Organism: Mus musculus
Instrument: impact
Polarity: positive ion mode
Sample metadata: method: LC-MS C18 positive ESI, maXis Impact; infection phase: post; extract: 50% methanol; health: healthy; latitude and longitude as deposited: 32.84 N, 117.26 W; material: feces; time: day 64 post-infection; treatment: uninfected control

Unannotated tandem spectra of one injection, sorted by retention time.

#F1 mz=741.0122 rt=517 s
• 99.0850: 28.6
• 108.0905: 23.7
• 117.0945: 100.0
• 157.1237: 29.6
• 175.1370: 80.1
• 186.1285: 26.0
• 233.1780: 30.2
• 331.2113: 24.7
• 389.2494: 33.1
• 447.2934: 33.5
• 679.4575: 24.6
• 709.4414: 29.5
• 737.4978: 76.0
• 738.0011: 32.3

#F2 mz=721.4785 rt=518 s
• 99.0840: 3.3
• 103.0432: 4.4
• 117.0958: 9.7
• 157.1245: 3.3
• 175.1370: 7.0
• 375.2008: 3.5
• 389.2521: 4.7
• 433.2406: 4.0
• 447.2974: 4.2
• 491.2782: 3.2
• 505.3365: 3.2
• 607.3711: 3.6
• 665.4028: 3.7
• 721.4741: 100.0

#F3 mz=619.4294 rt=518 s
• 87.0481: 46.0
• 99.0859: 48.5
• 115.0794: 46.9
• 117.0955: 100.0
• 133.0880: 47.1
• 157.1263: 43.1
• 175.1389: 63.6
• 177.1177: 43.3
• 331.2074: 48.5
• 389.2552: 73.6
• 447.2948: 65.9
• 505.3355: 61.7
• 539.3136: 48.7
• 597.3481: 52.7

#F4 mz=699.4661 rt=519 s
• 117.0580: 3.2
• 117.0939: 9.0
• 157.1243: 3.0
• 175.1367: 5.3
• 313.1989: 3.2
• 389.2160: 3.3
• 389.2527: 3.8
• 447.2613: 3.9
• 447.2884: 4.1
• 505.3012: 4.3
• 563.3434: 3.2
• 621.3819: 3.4
• 679.4213: 3.1
• 699.4594: 100.0

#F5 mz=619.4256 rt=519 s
• 89.0637: 25.0
• 117.0944: 100.0
• 133.0901: 46.8
• 157.1271: 31.0
• 175.1362: 47.9
• 313.2020: 48.8
• 331.2087: 26.9
• 389.2542: 50.8
• 447.2934: 62.5
• 481.2663: 36.8
• 505.3376: 44.5
• 513.3102: 23.6
• 539.3091: 38.5
• 597.3449: 40.8

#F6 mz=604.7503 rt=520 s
• 89.0654: 52.4
• 117.0944: 98.9
• 133.0892: 56.7
• 175.1365: 96.4
• 313.1995: 38.6
• 331.2103: 40.2
• 369.3532: 53.3
• 389.2565: 73.4
• 437.2386: 43.7
• 447.2930: 100.0
• 491.3044: 42.0
• 505.3315: 68.4
• 553.3268: 35.8
• 563.3752: 47.1

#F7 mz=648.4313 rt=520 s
• 117.0952: 11.7
• 157.1268: 5.4
• 447.2955: 11.4
• 519.3218: 5.5
• 563.3779: 6.7
• 612.4172: 20.1
• 612.9118: 18.1
• 613.4153: 7.2
• 644.7406: 6.7
• 645.0785: 16.7
• 645.4161: 15.2
• 645.4669: 8.3
• 645.7466: 8.9
• 648.4274: 100.0

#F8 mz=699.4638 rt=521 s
• 117.0589: 3.5
• 117.0947: 6.8
• 157.1067: 3.4
• 175.1368: 5.1
• 233.1775: 3.3
• 389.2167: 3.2
• 389.2509: 4.1
• 447.2594: 3.8
• 447.2905: 4.4
• 505.3010: 3.7
• 563.3464: 4.0
• 621.3871: 3.9
• 679.4259: 2.8
• 699.4597: 100.0

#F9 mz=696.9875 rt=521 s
• 99.0842: 32.2
• 117.0586: 40.0
• 117.0944: 100.0
• 157.1249: 45.9
• 175.1358: 81.2
• 233.1759: 66.1
• 389.2150: 35.4
• 389.2522: 50.6
• 447.2591: 37.5
• 505.3025: 52.0
• 563.3427: 47.1
• 621.3857: 47.5
• 670.4579: 35.0
• 679.4301: 37.7

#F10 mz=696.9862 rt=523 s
• 117.0949: 100.0
• 157.1275: 42.5
• 175.1373: 87.7
• 233.1769: 51.1
• 389.2182: 49.9
• 389.2516: 57.7
• 447.2568: 56.2
• 447.2967: 50.3
• 505.3046: 39.8
• 621.3846: 40.6
• 670.4611: 36.0
• 679.4241: 49.9
• 693.4718: 80.0
• 693.9722: 35.3

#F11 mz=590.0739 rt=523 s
• 117.0955: 100.0
• 175.1368: 49.2
• 313.2008: 51.8
• 331.2127: 50.0
• 371.2436: 42.3
• 389.2521: 94.2
• 393.2091: 55.0
• 447.2955: 85.3
• 451.2515: 50.2
• 505.3402: 69.4
• 509.2900: 37.1
• 563.3717: 50.2
• 567.3340: 63.3
• 587.5472: 56.7

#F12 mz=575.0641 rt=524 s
• 89.0642: 37.9
• 99.0847: 30.5
• 117.0958: 85.3
• 133.0897: 33.1
• 175.1348: 44.6
• 331.2098: 38.9
• 349.1858: 40.0
• 389.2523: 84.9
• 407.2259: 35.5
• 447.2925: 100.0
• 505.3307: 49.5
• 523.3062: 31.3
• 534.3388: 29.6
• 563.3723: 27.8

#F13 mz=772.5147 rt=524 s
• 99.0854: 3.4
• 103.0428: 4.3
• 117.0947: 9.6
• 157.1254: 4.1
• 175.1358: 7.0
• 361.1852: 3.3
• 389.2497: 4.2
• 447.2932: 4.0
• 477.2684: 3.8
• 535.3113: 3.4
• 593.3518: 4.0
• 651.3930: 5.1
• 709.4358: 3.9
• 772.5066: 100.0

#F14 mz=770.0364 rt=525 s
• 103.0431: 34.2
• 115.0784: 29.0
• 117.0949: 100.0
• 157.1247: 47.5
• 175.1366: 79.4
• 233.1776: 45.1
• 389.2542: 51.2
• 447.2938: 40.1
• 477.2649: 28.6
• 535.3101: 36.3
• 593.3552: 31.7
• 651.3969: 37.7
• 709.4361: 28.9
• 767.4747: 35.6

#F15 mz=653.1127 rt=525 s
• 87.0490: 42.8
• 89.0643: 46.7
• 115.0788: 41.7
• 117.0943: 100.0
• 133.0898: 83.4
• 157.1253: 49.9
• 175.1355: 77.8
• 177.1159: 53.3
• 389.2454: 40.2
• 595.3982: 47.3
• 595.7320: 34.4
• 649.7518: 77.8
• 650.0851: 70.5
• 650.4144: 53.2

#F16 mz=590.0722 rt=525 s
• 89.0636: 52.1
• 117.0928: 65.1
• 144.0811: 54.8
• 175.1351: 75.9
• 233.1800: 51.3
• 371.2380: 54.8
• 389.2508: 84.3
• 393.2124: 46.8
• 447.2909: 94.2
• 451.2488: 44.8
• 469.7950: 46.0
• 505.3383: 49.4
• 587.0319: 47.5
• 587.5512: 100.0

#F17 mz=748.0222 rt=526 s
• 99.0852: 30.8
• 103.0440: 31.0
• 117.0951: 78.6
• 157.1260: 34.7
• 175.1361: 63.4
• 233.1773: 36.5
• 447.2920: 29.7
• 491.2837: 34.1
• 607.3709: 27.1
• 665.4126: 26.4
• 744.8487: 75.7
• 745.1827: 100.0
• 745.5162: 77.6
• 745.8535: 35.8

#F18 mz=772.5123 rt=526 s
• 99.0838: 4.5
• 117.0948: 8.3
• 157.1071: 3.8
• 157.1256: 3.9
• 175.1368: 5.9
• 233.1770: 4.9
• 389.2523: 4.3
• 447.2920: 4.2
• 477.2696: 5.0
• 535.3109: 4.1
• 593.3541: 4.2
• 709.4338: 4.3
• 767.4770: 4.9
• 772.5071: 100.0

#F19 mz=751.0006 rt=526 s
• 117.0951: 11.0
• 157.1078: 4.5
• 175.1366: 6.7
• 389.2516: 6.4
• 433.2440: 4.4
• 447.2936: 5.0
• 491.2830: 4.6
• 505.3333: 4.1
• 665.4084: 4.2
• 723.4532: 5.0
• 747.4839: 8.2
• 747.8184: 10.8
• 748.1533: 6.2
• 750.9954: 100.0

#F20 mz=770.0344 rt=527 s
• 117.0952: 100.0
• 157.1249: 29.1
• 175.1370: 85.2
• 186.1276: 35.2
• 233.1765: 47.3
• 361.1857: 28.7
• 389.2515: 35.0
• 447.2948: 44.4
• 477.2670: 29.0
• 535.3092: 35.6
• 593.3495: 34.0
• 651.3925: 37.8
• 709.4437: 29.5
• 766.5198: 57.7

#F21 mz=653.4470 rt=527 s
• 87.0480: 29.9
• 115.0788: 47.5
• 117.0943: 100.0
• 133.0892: 52.1
• 157.1263: 31.6
• 175.1354: 87.5
• 233.1768: 35.7
• 389.2511: 52.7
• 447.2940: 43.9
• 505.3340: 34.8
• 583.3349: 31.1
• 641.3742: 35.1
• 650.0848: 43.8
• 650.4132: 44.8

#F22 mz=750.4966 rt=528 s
• 117.0954: 8.3
• 175.1372: 5.1
• 389.2537: 5.0
• 433.2430: 4.0
• 447.2953: 4.1
• 491.2841: 3.4
• 505.3324: 3.2
• 549.3307: 3.8
• 665.4077: 4.2
• 723.4512: 4.0
• 747.4857: 6.8
• 747.8256: 9.3
• 748.1590: 5.9
• 750.4960: 100.0

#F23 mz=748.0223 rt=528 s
• 99.0852: 26.1
• 103.0436: 23.4
• 117.0956: 60.0
• 157.1253: 25.5
• 175.1375: 47.2
• 233.1792: 31.0
• 389.2510: 23.2
• 447.2956: 27.0
• 665.4134: 25.2
• 723.4520: 22.8
• 744.8471: 96.7
• 745.1826: 100.0
• 745.5179: 91.9
• 745.8531: 34.6

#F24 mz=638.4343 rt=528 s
• 89.0654: 39.7
• 115.0802: 52.0
• 117.0949: 92.1
• 133.0912: 86.7
• 144.0811: 56.4
• 157.1277: 46.1
• 175.1361: 99.0
• 177.1159: 57.2
• 313.2004: 45.0
• 389.2520: 100.0
• 447.2981: 53.7
• 481.2672: 41.3
• 505.3382: 48.6
• 563.3769: 55.5

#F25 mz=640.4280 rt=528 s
• 89.0648: 6.9
• 117.0951: 12.2
• 133.0900: 13.4
• 144.0813: 8.9
• 175.1373: 8.3
• 233.1770: 7.6
• 313.2029: 7.2
• 389.2508: 11.7
• 447.2958: 14.9
• 505.3402: 10.1
• 563.3793: 10.3
• 597.3420: 6.6
• 621.4197: 7.4
• 640.4208: 100.0

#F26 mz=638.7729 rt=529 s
• 117.0955: 100.0
• 133.0885: 54.2
• 144.0798: 24.4
• 175.1368: 53.7
• 177.1164: 26.9
• 233.1803: 26.6
• 331.2139: 33.7
• 389.2523: 44.4
• 447.2943: 74.1
• 481.2648: 23.9
• 505.3347: 59.1
• 539.3021: 31.0
• 563.3765: 34.0
• 597.3489: 29.6

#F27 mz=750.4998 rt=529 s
• 99.0855: 3.8
• 103.0431: 4.1
• 117.0961: 12.1
• 157.1263: 4.0
• 175.1368: 7.7
• 233.1784: 4.8
• 447.2937: 5.7
• 549.3260: 3.9
• 723.4482: 3.9
• 747.4890: 7.2
• 747.8233: 7.8
• 748.1591: 7.2
• 748.4904: 5.0
• 750.4952: 100.0

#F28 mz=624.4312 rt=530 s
• 99.0847: 22.7
• 117.0955: 54.0
• 133.0898: 35.9
• 175.1365: 35.1
• 233.1810: 18.8
• 313.2007: 26.0
• 389.2525: 37.6
• 433.2618: 19.4
• 437.2386: 22.0
• 447.2932: 33.2
• 505.3401: 20.7
• 611.3671: 19.4
• 621.4116: 30.0
• 622.0284: 100.0

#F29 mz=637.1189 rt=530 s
• 117.0959: 95.1
• 133.0897: 41.1
• 175.1366: 72.9
• 233.1791: 45.8
• 313.2016: 37.3
• 331.2121: 43.3
• 389.2525: 74.2
• 447.2956: 100.0
• 505.3356: 50.6
• 539.3075: 43.8
• 563.3835: 68.0
• 597.3531: 41.0
• 634.7435: 45.4
• 635.4117: 36.4

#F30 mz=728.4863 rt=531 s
• 117.0586: 3.3
• 117.0949: 9.4
• 157.1270: 3.5
• 175.1373: 6.6
• 186.1278: 3.6
• 233.1773: 3.6
• 389.2532: 5.3
• 447.2904: 5.2
• 505.3041: 4.1
• 505.3356: 5.1
• 563.3448: 3.5
• 563.3716: 3.2
• 621.3841: 3.7
• 728.4828: 100.0

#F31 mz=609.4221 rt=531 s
• 115.0789: 46.3
• 117.0950: 100.0
• 133.0898: 56.4
• 157.1274: 34.8
• 175.1357: 69.0
• 233.1783: 34.8
• 313.2030: 35.7
• 331.2102: 31.6
• 389.2488: 66.8
• 393.2087: 35.0
• 447.2922: 87.7
• 451.2550: 31.5
• 505.3347: 55.1
• 563.3710: 45.3

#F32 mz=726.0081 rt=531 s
• 115.0787: 33.7
• 117.0585: 34.0
• 117.0958: 100.0
• 157.1257: 39.0
• 175.1363: 78.5
• 233.1781: 40.4
• 389.2137: 33.0
• 389.2518: 31.2
• 447.2596: 33.6
• 447.2902: 30.4
• 505.3010: 30.6
• 505.3372: 35.8
• 563.3445: 29.6
• 621.3869: 26.1

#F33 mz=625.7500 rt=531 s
• 117.0957: 19.7
• 133.0910: 10.1
• 175.1356: 11.1
• 233.1777: 8.3
• 313.2011: 9.3
• 389.2551: 15.9
• 404.2416: 8.7
• 447.2943: 15.9
• 505.3359: 13.3
• 553.3280: 10.6
• 563.3776: 13.9
• 611.3598: 9.8
• 621.4155: 9.2
• 625.7453: 100.0

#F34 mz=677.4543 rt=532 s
• 117.0958: 33.7
• 133.0890: 13.1
• 144.0807: 8.4
• 157.1275: 10.1
• 175.1362: 17.4
• 389.2526: 10.5
• 641.4430: 25.5
• 641.9454: 14.6
• 674.1093: 49.5
• 674.4395: 67.6
• 674.7753: 45.6
• 675.1023: 20.1
• 675.4377: 12.6
• 677.4482: 100.0

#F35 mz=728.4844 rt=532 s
• 117.0953: 9.4
• 157.1245: 3.1
• 175.1352: 6.4
• 186.1279: 3.5
• 233.1768: 3.1
• 389.2172: 4.3
• 389.2530: 4.9
• 447.2578: 4.3
• 447.2961: 5.6
• 505.3294: 4.6
• 563.3416: 4.6
• 621.4113: 2.7
• 679.4326: 4.3
• 728.4821: 100.0

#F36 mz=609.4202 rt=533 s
• 115.0794: 37.5
• 117.0948: 96.8
• 133.0903: 49.0
• 175.1357: 41.1
• 313.2011: 40.0
• 389.2516: 68.7
• 393.2090: 53.1
• 447.2944: 100.0
• 451.2477: 32.0
• 469.2942: 33.2
• 505.3381: 70.6
• 509.2954: 31.5
• 563.3779: 55.0
• 567.3365: 45.6

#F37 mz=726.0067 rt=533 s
• 115.0800: 43.7
• 117.0581: 40.5
• 117.0946: 100.0
• 157.1278: 43.3
• 175.1356: 77.4
• 233.1779: 37.4
• 389.2158: 33.1
• 389.2491: 57.2
• 447.2585: 36.2
• 447.2962: 69.4
• 505.2983: 46.3
• 563.3474: 41.2
• 621.3856: 42.6
• 722.4935: 41.4

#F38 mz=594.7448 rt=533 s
• 89.0645: 24.9
• 117.0954: 67.9
• 133.0899: 51.1
• 157.1271: 25.2
• 175.1368: 49.8
• 233.1779: 36.2
• 313.2017: 28.9
• 349.1850: 32.4
• 389.2504: 58.5
• 447.2900: 100.0
• 448.2897: 28.4
• 505.3361: 61.7
• 563.3720: 35.2
• 592.3765: 25.4

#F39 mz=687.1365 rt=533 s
• 87.0490: 45.1
• 99.0843: 38.3
• 115.0796: 55.7
• 117.0947: 87.9
• 133.0905: 85.7
• 157.1266: 39.7
• 175.1367: 100.0
• 177.1166: 46.5
• 349.1847: 36.9
• 563.3725: 31.4
• 595.3696: 34.8
• 623.3976: 34.4
• 681.4459: 31.8
• 684.0980: 39.4

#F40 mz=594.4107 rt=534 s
• 87.0488: 34.2
• 89.0651: 31.9
• 117.0952: 81.4
• 133.0894: 33.6
• 175.1351: 54.6
• 313.2026: 34.1
• 331.2088: 31.7
• 349.1851: 39.6
• 371.2430: 36.4
• 389.2536: 92.8
• 447.2921: 100.0
• 505.3372: 90.2
• 563.3782: 66.8
• 581.3557: 50.0

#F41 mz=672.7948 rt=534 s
• 99.0867: 8.1
• 115.0805: 4.8
• 117.0954: 10.2
• 133.0900: 12.0
• 175.1359: 9.6
• 177.1158: 8.0
• 233.1784: 5.4
• 493.3016: 4.8
• 669.0982: 5.9
• 669.4434: 17.4
• 669.7671: 7.0
• 669.9525: 11.9
• 670.4582: 100.0
• 670.9591: 71.9

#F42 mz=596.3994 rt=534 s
• 115.0798: 6.8
• 117.0954: 18.1
• 133.0904: 7.8
• 175.1362: 9.9
• 313.2025: 8.1
• 331.2109: 9.2
• 349.1867: 5.9
• 371.2411: 6.0
• 389.2490: 17.9
• 447.2923: 17.8
• 505.3285: 10.4
• 563.3713: 10.8
• 581.3460: 7.4
• 596.3951: 100.0

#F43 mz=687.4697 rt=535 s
• 89.0667: 28.7
• 99.0845: 49.7
• 117.0953: 100.0
• 133.0898: 57.6
• 144.0813: 31.6
• 157.1265: 47.5
• 175.1360: 59.3
• 177.1150: 33.2
• 447.2946: 40.1
• 491.3183: 32.5
• 505.3370: 38.7
• 607.3980: 27.5
• 621.4242: 29.1
• 684.4377: 33.9

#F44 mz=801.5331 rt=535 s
• 117.0954: 9.6
• 157.1072: 4.0
• 157.1259: 4.2
• 175.1366: 6.3
• 186.1275: 4.0
• 233.1791: 4.0
• 389.2538: 6.3
• 447.2943: 5.7
• 477.2687: 4.0
• 505.3363: 4.4
• 593.3531: 4.4
• 709.4376: 5.7
• 767.4816: 5.0
• 801.5300: 100.0

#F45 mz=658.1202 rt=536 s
• 87.0493: 20.5
• 89.0655: 35.3
• 99.0856: 29.0
• 115.0800: 35.2
• 117.0957: 100.0
• 133.0895: 47.8
• 157.1263: 28.7
• 175.1367: 57.9
• 177.1173: 31.2
• 233.1785: 20.5
• 447.2917: 32.4
• 579.3737: 24.1
• 595.3730: 20.5
• 655.0957: 21.5

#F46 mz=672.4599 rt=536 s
• 89.0644: 8.4
• 99.0854: 8.9
• 117.0947: 18.0
• 133.0909: 14.2
• 144.0817: 8.3
• 157.1267: 9.7
• 175.1370: 13.5
• 233.1778: 7.7
• 447.2929: 9.3
• 669.1046: 11.1
• 669.4406: 30.8
• 669.9515: 16.8
• 670.4584: 100.0
• 670.9583: 70.2

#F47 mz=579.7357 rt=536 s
• 117.0956: 60.2
• 133.0892: 35.1
• 175.1368: 65.3
• 305.1622: 45.7
• 313.2008: 45.1
• 363.1994: 46.1
• 371.2412: 36.5
• 389.2541: 100.0
• 390.2604: 33.3
• 396.2498: 32.9
• 421.2405: 37.3
• 447.2946: 98.4
• 505.3351: 73.3
• 563.3760: 57.7

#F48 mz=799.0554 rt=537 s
• 99.0846: 35.6
• 117.0950: 91.7
• 157.1089: 34.5
• 157.1259: 62.4
• 175.1368: 100.0
• 186.1287: 39.2
• 233.1775: 50.1
• 389.2547: 45.1
• 447.2939: 50.3
• 505.3331: 44.7
• 651.4019: 49.7
• 709.4329: 60.6
• 795.5430: 56.0
• 796.5153: 41.5

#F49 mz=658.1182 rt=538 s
• 87.0496: 44.7
• 89.0656: 59.8
• 115.0792: 37.7
• 117.0953: 100.0
• 133.0905: 72.5
• 157.1268: 53.6
• 175.1368: 88.8
• 177.1167: 59.7
• 233.1773: 45.8
• 389.2541: 42.7
• 447.2922: 55.1
• 505.3346: 53.7
• 563.3784: 38.7
• 621.4195: 57.4

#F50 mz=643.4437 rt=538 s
• 89.0648: 50.4
• 99.0860: 30.4
• 115.0789: 30.7
• 117.0955: 100.0
• 133.0896: 54.1
• 157.1267: 27.1
• 175.1371: 50.0
• 177.1153: 44.1
• 233.1795: 27.8
• 389.2487: 29.9
• 405.2493: 29.5
• 447.2922: 27.0
• 505.3346: 27.6
• 640.4201: 30.7

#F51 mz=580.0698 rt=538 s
• 117.0945: 85.7
• 133.0886: 36.7
• 175.1366: 45.2
• 177.1139: 34.4
• 299.1441: 100.0
• 313.2011: 47.3
• 331.2136: 37.1
• 363.1966: 34.4
• 389.2545: 99.0
• 421.2436: 32.1
• 447.2941: 67.6
• 454.2847: 41.3
• 505.3323: 69.5
• 563.3781: 37.1

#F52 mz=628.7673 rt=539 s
• 87.0497: 65.4
• 89.0649: 70.9
• 99.0852: 50.0
• 115.0801: 38.9
• 117.0954: 91.1
• 133.0897: 93.9
• 157.1257: 48.0
• 175.1362: 100.0
• 177.1156: 58.3
• 389.2555: 47.3
• 447.2916: 50.0
• 449.2731: 41.4
• 563.3765: 41.2
• 625.4005: 47.3

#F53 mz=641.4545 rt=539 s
• 89.0647: 46.4
• 99.0863: 56.9
• 115.0799: 39.5
• 117.0948: 100.0
• 133.0904: 73.0
• 157.1267: 60.5
• 175.1363: 89.4
• 177.1173: 39.9
• 233.1759: 36.5
• 389.2524: 52.2
• 447.2932: 65.1
• 505.3325: 47.4
• 621.4152: 36.6
• 639.3991: 55.6

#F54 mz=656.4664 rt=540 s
• 117.0955: 100.0
• 133.0901: 44.1
• 175.1364: 51.3
• 233.1786: 30.4
• 389.2525: 38.3
• 447.2943: 52.0
• 481.2623: 29.5
• 505.3349: 56.8
• 563.3779: 35.8
• 564.3784: 27.7
• 597.3445: 38.3
• 621.4175: 42.8
• 654.0827: 27.2
• 654.4186: 53.2

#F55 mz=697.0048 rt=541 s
• 117.0952: 91.6
• 157.1083: 35.2
• 157.1252: 48.8
• 175.1360: 93.1
• 186.1283: 33.9
• 233.1778: 44.1
• 313.2010: 37.0
• 331.2111: 37.1
• 389.2516: 95.1
• 447.2932: 100.0
• 505.3347: 90.3
• 563.3773: 81.6
• 621.4184: 54.3
• 679.4587: 47.1

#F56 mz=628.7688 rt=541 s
• 89.0645: 40.9
• 115.0789: 61.4
• 117.0948: 100.0
• 133.0902: 57.6
• 157.1265: 34.1
• 175.1371: 65.0
• 177.1153: 53.0
• 313.2007: 31.5
• 389.2499: 54.3
• 393.2110: 41.7
• 447.2916: 48.4
• 505.3349: 58.2
• 563.3771: 37.9
• 625.3787: 49.7

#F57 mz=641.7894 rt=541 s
• 87.0494: 43.2
• 117.0951: 100.0
• 133.0909: 57.0
• 175.1366: 84.2
• 233.1773: 39.1
• 313.2017: 39.3
• 389.2501: 70.7
• 447.2953: 96.7
• 505.3347: 70.4
• 563.3779: 63.2
• 611.3640: 44.8
• 621.4203: 38.7
• 639.4112: 60.9
• 639.7486: 58.6

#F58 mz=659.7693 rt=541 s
• 117.0953: 22.5
• 133.0896: 8.1
• 175.1371: 11.6
• 331.2136: 8.5
• 389.2533: 18.4
• 447.2936: 17.8
• 484.2980: 9.4
• 505.3376: 16.5
• 513.3146: 8.1
• 563.3763: 12.8
• 597.3460: 9.9
• 621.4191: 11.5
• 655.3928: 11.6
• 659.7665: 100.0

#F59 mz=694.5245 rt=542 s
• 115.0787: 30.4
• 117.0955: 100.0
• 157.1082: 35.3
• 157.1255: 32.2
• 175.1368: 81.4
• 186.1276: 30.4
• 233.1775: 39.5
• 313.2002: 27.2
• 389.2520: 63.1
• 447.2943: 94.0
• 505.3337: 65.6
• 563.3736: 56.6
• 621.4228: 43.7
• 679.4604: 36.3

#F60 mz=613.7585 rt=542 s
• 87.0493: 55.2
• 89.0637: 52.0
• 99.0839: 40.1
• 115.0780: 40.2
• 117.0954: 97.7
• 133.0901: 94.3
• 175.1352: 86.3
• 177.1174: 47.0
• 313.1995: 41.6
• 389.2538: 58.2
• 447.2927: 56.7
• 505.3301: 66.7
• 611.3947: 100.0
• 611.8933: 71.4
